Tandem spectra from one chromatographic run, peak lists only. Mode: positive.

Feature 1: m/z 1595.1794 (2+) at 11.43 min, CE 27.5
| m/z | rel. int. |
|---|---|
| 465.2401 | 4 |
| 603.5361 | 22 |
| 604.5394 | 13 |
| 625.5186 | 100 |
| 626.5219 | 58 |
| 749.5117 | 73 |
| 750.5146 | 47 |
| 800.6182 | 3 |
| 808.5850 | 100 |
| 809.5885 | 75 |
| 1595.1840 | 3 |

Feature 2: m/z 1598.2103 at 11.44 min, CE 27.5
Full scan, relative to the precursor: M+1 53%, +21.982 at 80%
| m/z | rel. int. |
|---|---|
| 125.0000 | 3 |
| 146.9823 | 14 |
| 184.0739 | 100 |
| 185.0775 | 9 |
| 198.0893 | 3 |
| 603.5395 | 5 |
| 604.5414 | 4 |
| 625.5184 | 23 |
| 626.5231 | 10 |
| 627.5309 | 5 |
| 749.5120 | 9 |
| 750.5158 | 6 |
| 751.5210 | 2 |
| 786.6034 | 2 |
| 808.5822 | 8 |
| 809.5912 | 5 |
| 810.5899 | 3 |
| 811.6067 | 2 |

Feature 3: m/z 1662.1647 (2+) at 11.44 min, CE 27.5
| m/z | rel. int. |
|---|---|
| 245.4939 | 2 |
| 274.3916 | 3 |
| 603.5403 | 11 |
| 625.5181 | 60 |
| 626.5138 | 3 |
| 749.5111 | 58 |
| 750.5118 | 5 |
| 808.5842 | 100 |
| 809.5899 | 10 |
| 1525.3395 | 4 |
| 1594.1602 | 6 |

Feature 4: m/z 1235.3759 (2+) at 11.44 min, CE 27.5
| m/z | rel. int. |
|---|---|
| 179.3991 | 2 |
| 187.8596 | 3 |
| 205.7036 | 2 |
| 209.3871 | 2 |
| 223.9938 | 3 |
| 251.8798 | 3 |
| 603.5379 | 28 |
| 604.5421 | 5 |
| 625.5190 | 97 |
| 626.5205 | 26 |
| 749.5114 | 79 |
| 750.5149 | 18 |
| 808.5861 | 100 |
| 809.5850 | 34 |

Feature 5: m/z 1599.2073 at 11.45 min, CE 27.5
| m/z | rel. int. |
|---|---|
| 124.9999 | 3 |
| 146.9822 | 19 |
| 184.0739 | 100 |
| 185.0767 | 9 |
| 186.0777 | 3 |
| 198.0901 | 3 |
| 238.9442 | 2 |
| 263.1542 | 2 |
| 359.7039 | 3 |
| 400.2476 | 3 |
| 598.8154 | 3 |
| 603.5365 | 5 |
| 604.5392 | 4 |
| 625.5177 | 21 |
| 626.5212 | 19 |
| 627.5273 | 4 |
| 749.5139 | 10 |
| 750.5186 | 10 |
| 808.5878 | 8 |
| 809.5939 | 6 |
| 815.3920 | 3 |
| 872.9582 | 3 |
| 1016.9651 | 3 |
| 1136.8301 | 3 |
| 1505.8712 | 3 |

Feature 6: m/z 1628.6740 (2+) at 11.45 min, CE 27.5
| m/z | rel. int. |
|---|---|
| 264.0363 | 6 |
| 603.5366 | 24 |
| 625.5175 | 79 |
| 626.5240 | 18 |
| 745.5717 | 7 |
| 749.5092 | 54 |
| 750.5137 | 12 |
| 782.5459 | 9 |
| 808.5848 | 100 |
| 809.5903 | 39 |
| 810.5928 | 11 |
| 1681.2308 | 10 |
| 1876.8296 | 13 |

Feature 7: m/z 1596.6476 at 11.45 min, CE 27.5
| m/z | rel. int. |
|---|---|
| 124.9999 | 3 |
| 146.9822 | 29 |
| 184.0740 | 100 |
| 198.0886 | 4 |
| 603.5378 | 8 |
| 604.5379 | 8 |
| 605.5479 | 3 |
| 625.5185 | 26 |
| 626.5225 | 27 |
| 627.5250 | 12 |
| 749.5125 | 16 |
| 750.5157 | 13 |
| 751.5210 | 7 |
| 786.6084 | 2 |
| 808.5836 | 12 |
| 809.5866 | 13 |
| 810.5934 | 9 |

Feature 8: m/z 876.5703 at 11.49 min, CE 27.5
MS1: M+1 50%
| m/z | rel. int. |
|---|---|
| 86.0967 | 35 |
| 91.9498 | 5 |
| 95.0858 | 2 |
| 146.9823 | 100 |
| 164.9929 | 2 |
| 465.2416 | 4 |
| 603.5362 | 25 |
| 625.5188 | 95 |
| 749.5128 | 42 |
| 808.5848 | 30 |

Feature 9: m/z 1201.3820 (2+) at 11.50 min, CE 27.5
| m/z | rel. int. |
|---|---|
| 198.0882 | 3 |
| 259.5919 | 2 |
| 325.0738 | 2 |
| 358.3999 | 2 |
| 465.2416 | 6 |
| 552.8334 | 2 |
| 603.5374 | 23 |
| 604.5409 | 5 |
| 625.5194 | 100 |
| 626.5197 | 25 |
| 745.1243 | 3 |
| 749.3755 | 4 |
| 749.5128 | 65 |
| 750.5132 | 19 |
| 790.4310 | 2 |
| 808.5851 | 71 |
| 809.5871 | 27 |
| 2344.8762 | 3 |

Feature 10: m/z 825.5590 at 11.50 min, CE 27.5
| m/z | rel. int. |
|---|---|
| 86.0967 | 6 |
| 162.9562 | 6 |
| 184.0740 | 100 |
| 185.0774 | 13 |

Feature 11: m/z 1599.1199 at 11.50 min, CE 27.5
| m/z | rel. int. |
|---|---|
| 115.3384 | 3 |
| 116.3937 | 3 |
| 146.9822 | 23 |
| 154.8482 | 3 |
| 174.8278 | 4 |
| 184.0740 | 100 |
| 185.0764 | 14 |
| 238.6226 | 5 |
| 249.4184 | 4 |
| 275.3644 | 4 |
| 277.7813 | 4 |
| 440.5007 | 6 |
| 465.2464 | 5 |
| 625.5166 | 23 |
| 626.5215 | 13 |
| 632.2656 | 6 |
| 749.5070 | 10 |
| 750.5168 | 6 |
| 808.5870 | 9 |
| 1002.2321 | 6 |
| 1005.2733 | 6 |

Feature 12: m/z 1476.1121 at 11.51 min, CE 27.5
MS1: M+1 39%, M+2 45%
| m/z | rel. int. |
|---|---|
| 105.0748 | 37 |
| 108.9605 | 38 |
| 146.9821 | 96 |
| 290.1988 | 50 |
| 405.3925 | 43 |
| 482.5030 | 47 |
| 625.5171 | 100 |
| 626.5128 | 73 |
| 749.5031 | 61 |
| 875.9594 | 61 |

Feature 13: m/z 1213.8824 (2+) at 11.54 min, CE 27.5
| m/z | rel. int. |
|---|---|
| 166.4774 | 10 |
| 190.2755 | 11 |
| 216.3056 | 14 |
| 230.1756 | 13 |
| 272.1257 | 14 |
| 573.6057 | 16 |
| 590.7297 | 16 |
| 603.5426 | 45 |
| 625.5187 | 100 |
| 626.5252 | 23 |
| 649.5191 | 88 |
| 650.5257 | 36 |
| 749.5104 | 92 |
| 750.5165 | 19 |
| 773.5173 | 46 |
| 808.5811 | 89 |
| 809.5900 | 40 |
| 832.5910 | 41 |
| 1149.9570 | 21 |
| 1369.2897 | 26 |
| 1806.5114 | 23 |

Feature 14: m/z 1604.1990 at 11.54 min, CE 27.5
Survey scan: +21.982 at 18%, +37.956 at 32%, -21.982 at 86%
| m/z | rel. int. |
|---|---|
| 146.9819 | 99 |
| 150.0435 | 14 |
| 159.1919 | 13 |
| 164.7306 | 13 |
| 168.4708 | 17 |
| 184.0732 | 52 |
| 198.0886 | 19 |
| 209.4198 | 14 |
| 537.1593 | 20 |
| 565.5001 | 19 |
| 602.6587 | 19 |
| 625.5182 | 96 |
| 635.5357 | 20 |
| 749.5134 | 61 |
| 759.5298 | 100 |
| 808.5894 | 59 |
| 810.9363 | 24 |
| 818.6158 | 30 |
| 1472.3239 | 29 |

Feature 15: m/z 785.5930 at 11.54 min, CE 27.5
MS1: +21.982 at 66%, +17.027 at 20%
| m/z | rel. int. |
|---|---|
| 86.0971 | 4 |
| 91.9516 | 5 |
| 184.0739 | 100 |
| 185.0777 | 5 |

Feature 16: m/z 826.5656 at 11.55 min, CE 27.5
| m/z | rel. int. |
|---|---|
| 86.0967 | 5 |
| 91.9531 | 5 |
| 162.9561 | 4 |
| 184.0741 | 100 |
| 185.0776 | 24 |
| 186.0788 | 6 |

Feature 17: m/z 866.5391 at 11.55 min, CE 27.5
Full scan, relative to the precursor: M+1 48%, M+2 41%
| m/z | rel. int. |
|---|---|
| 86.0967 | 30 |
| 91.9509 | 56 |
| 146.9823 | 100 |
| 179.7868 | 10 |
| 184.0742 | 31 |
| 273.1006 | 12 |
| 290.3202 | 10 |
| 354.3353 | 12 |
| 563.4953 | 12 |
| 603.5333 | 19 |
| 622.4421 | 10 |
| 625.5164 | 66 |
| 628.1685 | 12 |
| 749.5074 | 24 |
| 808.5817 | 20 |

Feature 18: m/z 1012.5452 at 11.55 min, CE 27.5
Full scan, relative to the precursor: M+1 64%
| m/z | rel. int. |
|---|---|
| 86.0967 | 38 |
| 91.9488 | 45 |
| 91.9552 | 30 |
| 119.8643 | 13 |
| 146.9819 | 91 |
| 193.9246 | 15 |
| 203.1877 | 16 |
| 315.0516 | 15 |
| 603.5297 | 29 |
| 625.5199 | 100 |
| 749.5063 | 59 |
| 749.6295 | 17 |
| 808.5832 | 62 |
| 951.5613 | 18 |

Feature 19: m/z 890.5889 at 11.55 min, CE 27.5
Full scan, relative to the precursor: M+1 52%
| m/z | rel. int. |
|---|---|
| 86.0969 | 37 |
| 91.9524 | 53 |
| 146.9824 | 100 |
| 184.0741 | 27 |
| 317.2578 | 11 |
| 380.0788 | 12 |
| 465.8199 | 14 |
| 603.5371 | 28 |
| 625.5195 | 78 |
| 649.5154 | 19 |
| 749.5112 | 25 |
| 762.9829 | 12 |
| 808.5844 | 33 |

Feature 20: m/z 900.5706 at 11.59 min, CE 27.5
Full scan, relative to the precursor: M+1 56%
| m/z | rel. int. |
|---|---|
| 73.0184 | 7 |
| 73.8976 | 7 |
| 86.0968 | 36 |
| 91.9478 | 15 |
| 91.9539 | 27 |
| 146.9820 | 58 |
| 160.1379 | 8 |
| 221.1503 | 7 |
| 221.2617 | 9 |
| 229.0050 | 9 |
| 392.2252 | 9 |
| 649.5166 | 100 |
| 749.4944 | 9 |
| 773.5109 | 38 |
| 828.2390 | 10 |
| 832.5847 | 17 |

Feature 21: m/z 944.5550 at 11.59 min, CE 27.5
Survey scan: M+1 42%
| m/z | rel. int. |
|---|---|
| 86.0967 | 38 |
| 91.9507 | 50 |
| 146.9822 | 100 |
| 182.1358 | 12 |
| 302.8849 | 11 |
| 312.6587 | 13 |
| 325.6992 | 11 |
| 403.2424 | 11 |
| 625.5210 | 80 |
| 676.5382 | 52 |
| 749.5068 | 41 |
| 800.5342 | 16 |
| 808.5809 | 28 |

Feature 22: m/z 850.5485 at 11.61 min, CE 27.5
| m/z | rel. int. |
|---|---|
| 86.0968 | 7 |
| 91.9506 | 13 |
| 146.9830 | 9 |
| 162.9566 | 5 |
| 184.0741 | 100 |
| 185.0782 | 12 |
| 186.0787 | 6 |
| 192.9189 | 3 |
| 397.9407 | 3 |
| 548.4218 | 3 |
| 599.5076 | 5 |
| 723.4944 | 4 |

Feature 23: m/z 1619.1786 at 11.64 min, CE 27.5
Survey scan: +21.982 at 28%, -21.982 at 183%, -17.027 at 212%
| m/z | rel. int. |
|---|---|
| 146.9819 | 28 |
| 169.7973 | 6 |
| 184.0741 | 100 |
| 187.0234 | 8 |
| 215.1187 | 7 |
| 236.1800 | 8 |
| 239.6004 | 7 |
| 245.3765 | 7 |
| 295.4311 | 8 |
| 299.3406 | 10 |
| 312.4697 | 9 |
| 606.7733 | 10 |
| 645.4736 | 11 |
| 675.5324 | 13 |
| 676.5416 | 18 |
| 836.3335 | 11 |
| 940.3911 | 12 |

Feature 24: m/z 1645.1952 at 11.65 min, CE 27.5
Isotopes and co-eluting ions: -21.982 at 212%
| m/z | rel. int. |
|---|---|
| 124.8357 | 3 |
| 136.8114 | 3 |
| 146.9823 | 78 |
| 184.0739 | 37 |
| 198.0893 | 11 |
| 209.5666 | 4 |
| 215.7507 | 4 |
| 294.5279 | 4 |
| 603.5389 | 18 |
| 625.5184 | 65 |
| 626.5212 | 32 |
| 652.5422 | 5 |
| 653.5545 | 16 |
| 654.5571 | 10 |
| 675.5333 | 100 |
| 676.5368 | 64 |
| 749.5106 | 28 |
| 750.5065 | 22 |
| 799.5296 | 43 |
| 800.5253 | 32 |
| 808.5875 | 26 |
| 809.5898 | 18 |
| 858.5942 | 25 |
| 859.6085 | 20 |
| 1107.6619 | 6 |

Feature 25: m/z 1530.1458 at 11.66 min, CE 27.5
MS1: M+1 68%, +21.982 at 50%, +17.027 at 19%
| m/z | rel. int. |
|---|---|
| 167.5946 | 3 |
| 184.0740 | 100 |
| 262.6382 | 3 |
| 275.1560 | 3 |
| 304.9506 | 3 |

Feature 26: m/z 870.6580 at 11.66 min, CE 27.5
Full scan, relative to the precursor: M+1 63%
| m/z | rel. int. |
|---|---|
| 86.0968 | 4 |
| 91.9507 | 9 |
| 91.9560 | 3 |
| 184.0739 | 100 |
| 275.8612 | 3 |
| 302.9446 | 2 |
| 373.9186 | 2 |
| 541.2334 | 3 |
| 588.3952 | 3 |
| 662.9893 | 2 |

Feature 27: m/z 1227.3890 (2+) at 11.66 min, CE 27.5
| m/z | rel. int. |
|---|---|
| 184.0733 | 38 |
| 227.4595 | 31 |
| 252.1324 | 38 |
| 258.5204 | 38 |
| 309.2635 | 41 |
| 339.2206 | 43 |
| 436.6062 | 39 |
| 441.6266 | 35 |
| 461.8018 | 42 |
| 482.5662 | 37 |
| 529.5974 | 38 |
| 533.4333 | 46 |
| 595.0113 | 47 |
| 624.2454 | 40 |
| 625.5221 | 75 |
| 657.4367 | 48 |
| 675.5343 | 100 |
| 676.5379 | 52 |
| 749.5128 | 79 |
| 799.5189 | 94 |
| 808.5933 | 77 |
| 859.6165 | 50 |
| 1506.8727 | 55 |
| 1707.1760 | 48 |
| 2451.6416 | 57 |

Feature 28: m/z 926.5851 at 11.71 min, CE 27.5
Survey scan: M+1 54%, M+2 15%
| m/z | rel. int. |
|---|---|
| 75.0550 | 2 |
| 75.0591 | 5 |
| 86.0967 | 27 |
| 91.9502 | 4 |
| 146.9823 | 38 |
| 515.2557 | 3 |
| 653.5541 | 13 |
| 675.5342 | 100 |
| 799.5283 | 32 |
| 858.6029 | 11 |

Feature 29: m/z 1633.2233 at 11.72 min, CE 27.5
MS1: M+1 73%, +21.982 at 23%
| m/z | rel. int. |
|---|---|
| 146.9819 | 12 |
| 184.0739 | 100 |
| 185.0776 | 4 |
| 198.0893 | 4 |
| 200.1481 | 2 |
| 238.0246 | 3 |
| 263.9997 | 2 |
| 288.9913 | 2 |
| 297.5372 | 2 |
| 383.5245 | 2 |
| 402.2498 | 3 |
| 464.7039 | 3 |
| 613.5211 | 5 |
| 653.5505 | 3 |
| 675.5332 | 15 |
| 676.5380 | 8 |
| 737.5131 | 3 |
| 800.5278 | 5 |
| 858.6105 | 4 |
| 1215.8119 | 4 |

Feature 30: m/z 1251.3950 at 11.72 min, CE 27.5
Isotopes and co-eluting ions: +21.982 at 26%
| m/z | rel. int. |
|---|---|
| 91.9479 | 34 |
| 91.9544 | 55 |
| 146.9821 | 64 |
| 402.9138 | 14 |
| 414.6754 | 11 |
| 625.5220 | 21 |
| 675.5333 | 100 |
| 799.5220 | 24 |
| 858.6030 | 14 |

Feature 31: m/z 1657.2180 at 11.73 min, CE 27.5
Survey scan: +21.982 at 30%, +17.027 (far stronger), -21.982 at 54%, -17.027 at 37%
| m/z | rel. int. |
|---|---|
| 124.3762 | 3 |
| 124.9996 | 3 |
| 146.9817 | 15 |
| 184.0738 | 100 |
| 198.0901 | 5 |
| 234.4332 | 3 |
| 651.5341 | 9 |
| 675.5358 | 38 |
| 676.5420 | 8 |
| 676.7165 | 5 |
| 677.5580 | 5 |
| 799.5268 | 9 |
| 858.6078 | 6 |
| 1169.3940 | 5 |
| 1303.5758 | 6 |
| 1570.5707 | 6 |

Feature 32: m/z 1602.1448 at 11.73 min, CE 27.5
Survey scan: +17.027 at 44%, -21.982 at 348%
| m/z | rel. int. |
|---|---|
| 146.9818 | 32 |
| 153.7430 | 8 |
| 163.4530 | 9 |
| 180.5191 | 10 |
| 184.0733 | 42 |
| 242.1105 | 11 |
| 285.6851 | 13 |
| 325.8450 | 12 |
| 325.9720 | 11 |
| 675.5366 | 100 |
| 676.5344 | 65 |
| 799.5301 | 36 |
| 800.5259 | 22 |
| 858.6116 | 18 |
| 1094.6007 | 15 |

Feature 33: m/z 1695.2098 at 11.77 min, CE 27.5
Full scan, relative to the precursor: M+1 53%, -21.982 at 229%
| m/z | rel. int. |
|---|---|
| 146.9822 | 20 |
| 198.0891 | 4 |
| 515.2542 | 5 |
| 653.5521 | 12 |
| 654.5601 | 5 |
| 675.5344 | 100 |
| 676.5381 | 47 |
| 799.5266 | 34 |
| 800.5310 | 18 |
| 858.6015 | 20 |
| 859.6040 | 12 |

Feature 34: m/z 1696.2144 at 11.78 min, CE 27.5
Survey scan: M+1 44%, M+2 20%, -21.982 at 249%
| m/z | rel. int. |
|---|---|
| 146.9823 | 29 |
| 198.0893 | 6 |
| 515.2565 | 4 |
| 516.2624 | 3 |
| 651.5399 | 4 |
| 653.5549 | 10 |
| 654.5574 | 10 |
| 675.5352 | 97 |
| 676.5378 | 100 |
| 677.5420 | 27 |
| 799.5273 | 34 |
| 800.5306 | 41 |
| 801.5331 | 11 |
| 834.5938 | 2 |
| 858.6002 | 16 |
| 859.6042 | 23 |
| 860.6103 | 8 |
| 1063.7935 | 2 |

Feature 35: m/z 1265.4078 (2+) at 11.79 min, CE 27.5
| m/z | rel. int. |
|---|---|
| 184.0737 | 5 |
| 198.0888 | 3 |
| 469.2711 | 2 |
| 629.5518 | 6 |
| 630.5525 | 2 |
| 651.5349 | 37 |
| 652.5366 | 19 |
| 653.5532 | 13 |
| 654.5601 | 5 |
| 675.5342 | 100 |
| 676.5379 | 56 |
| 677.5405 | 10 |
| 775.5265 | 20 |
| 776.5297 | 13 |
| 777.5302 | 2 |
| 799.5268 | 45 |
| 800.5304 | 25 |
| 801.5357 | 5 |
| 834.6033 | 20 |
| 835.6058 | 14 |
| 858.5994 | 38 |
| 859.6082 | 25 |
| 860.6105 | 4 |
| 2244.7937 | 2 |

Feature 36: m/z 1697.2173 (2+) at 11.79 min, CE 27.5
| m/z | rel. int. |
|---|---|
| 239.9060 | 3 |
| 275.2218 | 3 |
| 283.8013 | 3 |
| 315.4433 | 3 |
| 319.9885 | 4 |
| 372.0799 | 3 |
| 383.8000 | 3 |
| 509.1936 | 5 |
| 651.5363 | 10 |
| 653.5520 | 11 |
| 654.5541 | 8 |
| 675.5342 | 86 |
| 676.5371 | 100 |
| 677.5426 | 59 |
| 678.5475 | 12 |
| 799.5253 | 50 |
| 800.5307 | 56 |
| 801.5352 | 42 |
| 802.5412 | 9 |
| 834.5957 | 7 |
| 858.6014 | 37 |
| 859.6025 | 61 |
| 860.6088 | 42 |
| 861.6148 | 12 |
| 1183.5546 | 5 |
| 1423.7446 | 5 |
| 2635.9163 | 5 |

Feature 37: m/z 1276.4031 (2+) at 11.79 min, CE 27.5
| m/z | rel. int. |
|---|---|
| 515.2524 | 3 |
| 653.5530 | 8 |
| 654.5561 | 3 |
| 675.5347 | 100 |
| 676.5369 | 28 |
| 677.5524 | 2 |
| 799.5275 | 49 |
| 800.5306 | 15 |
| 858.6015 | 36 |
| 859.6058 | 14 |

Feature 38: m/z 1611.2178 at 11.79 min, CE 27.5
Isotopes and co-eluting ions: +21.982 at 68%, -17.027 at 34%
| m/z | rel. int. |
|---|---|
| 124.9994 | 3 |
| 146.9819 | 7 |
| 184.0740 | 100 |
| 185.0777 | 6 |
| 651.5381 | 7 |
| 652.5414 | 7 |
| 676.5422 | 2 |
| 685.2438 | 3 |
| 1218.9496 | 3 |
| 1528.6902 | 3 |

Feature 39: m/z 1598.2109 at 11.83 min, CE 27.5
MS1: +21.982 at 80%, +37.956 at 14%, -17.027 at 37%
| m/z | rel. int. |
|---|---|
| 124.9998 | 3 |
| 184.0738 | 100 |
| 198.0886 | 2 |
| 786.5973 | 3 |
| 931.0272 | 2 |

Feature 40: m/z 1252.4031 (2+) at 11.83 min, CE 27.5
| m/z | rel. int. |
|---|---|
| 287.9589 | 5 |
| 625.5229 | 18 |
| 626.5310 | 7 |
| 629.5497 | 9 |
| 649.5237 | 8 |
| 651.5346 | 65 |
| 652.5366 | 12 |
| 653.5524 | 12 |
| 675.5339 | 100 |
| 676.5411 | 33 |
| 734.3787 | 7 |
| 749.5207 | 8 |
| 775.5316 | 38 |
| 776.5269 | 7 |
| 799.5256 | 55 |
| 800.5286 | 19 |
| 808.5839 | 10 |
| 834.5992 | 54 |
| 835.6104 | 8 |
| 858.5995 | 44 |
| 859.6057 | 21 |
| 885.7279 | 6 |
| 1480.1208 | 7 |

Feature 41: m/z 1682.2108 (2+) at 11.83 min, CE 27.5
| m/z | rel. int. |
|---|---|
| 346.4252 | 4 |
| 651.5339 | 32 |
| 652.5427 | 11 |
| 653.5543 | 12 |
| 654.5587 | 6 |
| 656.5467 | 5 |
| 675.5349 | 100 |
| 676.5378 | 46 |
| 677.5426 | 5 |
| 695.1564 | 5 |
| 775.5279 | 17 |
| 776.5251 | 6 |
| 799.5303 | 61 |
| 800.5349 | 29 |
| 834.6034 | 16 |
| 837.5907 | 5 |
| 858.5996 | 54 |
| 859.6046 | 32 |
| 860.6035 | 8 |
| 1706.1907 | 6 |
| 3237.0142 | 8 |

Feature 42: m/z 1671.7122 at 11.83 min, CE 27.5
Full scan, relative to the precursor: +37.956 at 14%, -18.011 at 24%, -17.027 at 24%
| m/z | rel. int. |
|---|---|
| 125.0002 | 4 |
| 146.9822 | 68 |
| 184.0739 | 100 |
| 198.0898 | 10 |
| 469.2765 | 3 |
| 491.2568 | 3 |
| 515.2576 | 3 |
| 613.9064 | 3 |
| 629.5515 | 16 |
| 630.5554 | 9 |
| 651.5346 | 66 |
| 652.5374 | 53 |
| 653.5484 | 15 |
| 654.5565 | 8 |
| 675.5336 | 99 |
| 675.6495 | 4 |
| 676.5382 | 71 |
| 677.5427 | 7 |
| 775.5281 | 29 |
| 776.5307 | 24 |
| 799.5277 | 39 |
| 800.5309 | 36 |
| 834.6010 | 21 |
| 835.6057 | 21 |
| 836.6204 | 6 |
| 858.5984 | 24 |
| 859.6006 | 20 |
| 1100.3607 | 3 |

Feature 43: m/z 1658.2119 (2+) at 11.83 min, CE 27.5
| m/z | rel. int. |
|---|---|
| 229.1154 | 8 |
| 264.4847 | 9 |
| 306.4415 | 9 |
| 312.1833 | 10 |
| 414.1502 | 11 |
| 651.5380 | 46 |
| 652.5355 | 23 |
| 653.5505 | 12 |
| 654.5604 | 12 |
| 675.5359 | 100 |
| 676.5362 | 50 |
| 677.5423 | 13 |
| 742.5693 | 12 |
| 774.2189 | 13 |
| 775.5272 | 32 |
| 776.5391 | 13 |
| 799.5263 | 57 |
| 800.5327 | 19 |
| 808.5918 | 14 |
| 822.6072 | 22 |
| 834.6068 | 46 |
| 835.6031 | 25 |
| 858.6038 | 68 |
| 859.6024 | 33 |
| 2098.6711 | 15 |
| 2262.2083 | 14 |
| 2498.8953 | 16 |
| 2608.5059 | 15 |

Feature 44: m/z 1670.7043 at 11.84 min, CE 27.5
| m/z | rel. int. |
|---|---|
| 146.9822 | 45 |
| 184.0739 | 6 |
| 198.0894 | 8 |
| 469.2699 | 3 |
| 491.2545 | 3 |
| 506.3605 | 3 |
| 515.2553 | 3 |
| 629.5521 | 12 |
| 650.5277 | 2 |
| 651.5347 | 70 |
| 652.5383 | 6 |
| 653.5542 | 13 |
| 675.5344 | 100 |
| 676.5374 | 15 |
| 677.5417 | 2 |
| 775.5257 | 31 |
| 776.5270 | 4 |
| 799.5282 | 41 |
| 800.5352 | 5 |
| 834.5998 | 21 |
| 835.5989 | 4 |
| 858.6022 | 26 |
| 859.6081 | 4 |

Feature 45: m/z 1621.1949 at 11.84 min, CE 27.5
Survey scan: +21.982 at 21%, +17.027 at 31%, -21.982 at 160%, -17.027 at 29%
| m/z | rel. int. |
|---|---|
| 137.9308 | 10 |
| 142.2240 | 11 |
| 144.4276 | 9 |
| 146.9822 | 79 |
| 160.8174 | 12 |
| 184.0740 | 100 |
| 211.4466 | 13 |
| 266.2054 | 13 |
| 603.5347 | 17 |
| 625.5203 | 44 |
| 626.5214 | 38 |
| 630.5480 | 19 |
| 651.5345 | 72 |
| 652.5354 | 41 |
| 675.5400 | 19 |
| 749.5165 | 28 |
| 750.5170 | 24 |
| 775.5242 | 32 |
| 776.5403 | 22 |
| 808.5854 | 21 |
| 1074.6407 | 19 |
| 1249.7358 | 24 |

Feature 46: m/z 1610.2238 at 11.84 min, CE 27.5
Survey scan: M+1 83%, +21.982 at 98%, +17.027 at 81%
| m/z | rel. int. |
|---|---|
| 125.0006 | 3 |
| 133.4736 | 3 |
| 146.9819 | 14 |
| 155.9230 | 3 |
| 184.0739 | 100 |
| 198.0884 | 4 |
| 230.8752 | 3 |
| 241.6461 | 3 |
| 355.7856 | 3 |
| 651.5374 | 19 |
| 675.5353 | 4 |
| 684.3630 | 4 |
| 717.2817 | 4 |
| 775.5406 | 7 |
| 834.6039 | 9 |
| 930.4733 | 5 |
| 999.0184 | 6 |
| 1570.2355 | 6 |

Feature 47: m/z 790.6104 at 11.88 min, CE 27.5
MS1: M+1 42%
| m/z | rel. int. |
|---|---|
| 86.0966 | 5 |
| 91.9517 | 4 |
| 125.0001 | 2 |
| 184.0739 | 100 |
| 185.0772 | 3 |
| 186.0785 | 4 |

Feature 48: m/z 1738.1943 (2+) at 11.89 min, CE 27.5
| m/z | rel. int. |
|---|---|
| 253.5216 | 20 |
| 483.3095 | 18 |
| 490.7043 | 24 |
| 536.1288 | 21 |
| 651.5366 | 76 |
| 675.5400 | 81 |
| 676.5322 | 29 |
| 775.5283 | 50 |
| 799.5233 | 100 |
| 834.6031 | 88 |
| 858.6006 | 98 |
| 1491.4871 | 30 |
| 2034.7780 | 27 |
| 2053.9028 | 30 |
| 3419.0989 | 32 |

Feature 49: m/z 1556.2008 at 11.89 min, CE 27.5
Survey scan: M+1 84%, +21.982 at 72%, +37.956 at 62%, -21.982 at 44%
| m/z | rel. int. |
|---|---|
| 146.9821 | 10 |
| 184.0740 | 100 |
| 199.7915 | 4 |
| 203.3865 | 4 |
| 211.3820 | 4 |
| 212.7497 | 4 |
| 385.9998 | 7 |
| 652.5275 | 6 |
| 802.9021 | 6 |
| 932.7190 | 6 |
| 987.4076 | 6 |
| 1004.2852 | 8 |
| 1263.8282 | 7 |

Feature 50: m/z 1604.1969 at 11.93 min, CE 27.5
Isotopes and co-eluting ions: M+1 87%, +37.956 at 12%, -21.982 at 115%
| m/z | rel. int. |
|---|---|
| 118.1781 | 9 |
| 120.8656 | 10 |
| 131.0141 | 11 |
| 132.7518 | 11 |
| 146.9818 | 61 |
| 178.2066 | 12 |
| 184.0741 | 19 |
| 189.4481 | 12 |
| 198.0889 | 14 |
| 235.8073 | 13 |
| 353.2797 | 17 |
| 410.6641 | 19 |
| 520.5795 | 19 |
| 563.5400 | 46 |
| 585.5219 | 19 |
| 614.0644 | 22 |
| 675.5319 | 100 |
| 709.5145 | 95 |
| 768.5864 | 31 |
| 799.5367 | 39 |
| 858.6083 | 38 |
| 1028.8529 | 23 |
| 1199.8361 | 24 |
| 1200.0986 | 23 |
| 1544.4806 | 23 |

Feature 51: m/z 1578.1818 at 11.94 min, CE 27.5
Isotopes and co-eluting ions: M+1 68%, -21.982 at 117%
| m/z | rel. int. |
|---|---|
| 146.9820 | 60 |
| 162.5833 | 22 |
| 172.5705 | 22 |
| 184.0737 | 25 |
| 198.5191 | 29 |
| 356.1035 | 32 |
| 443.0329 | 32 |
| 650.8705 | 36 |
| 675.5386 | 100 |
| 683.5054 | 63 |
| 799.5232 | 57 |
| 858.6197 | 45 |
| 1041.0980 | 36 |
| 1178.2583 | 38 |

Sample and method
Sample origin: Mus musculus
MS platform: Thermo Q Exactive Orbitrap
Sample: treatment: dimethyl fumarate; medium: high-fat diet; material: blood plasma; diet: HFD; chromatography: Reversed phase; Thermo Acclaim C30 (150 x 2.1mm,3um); sample source: Plasma
Title: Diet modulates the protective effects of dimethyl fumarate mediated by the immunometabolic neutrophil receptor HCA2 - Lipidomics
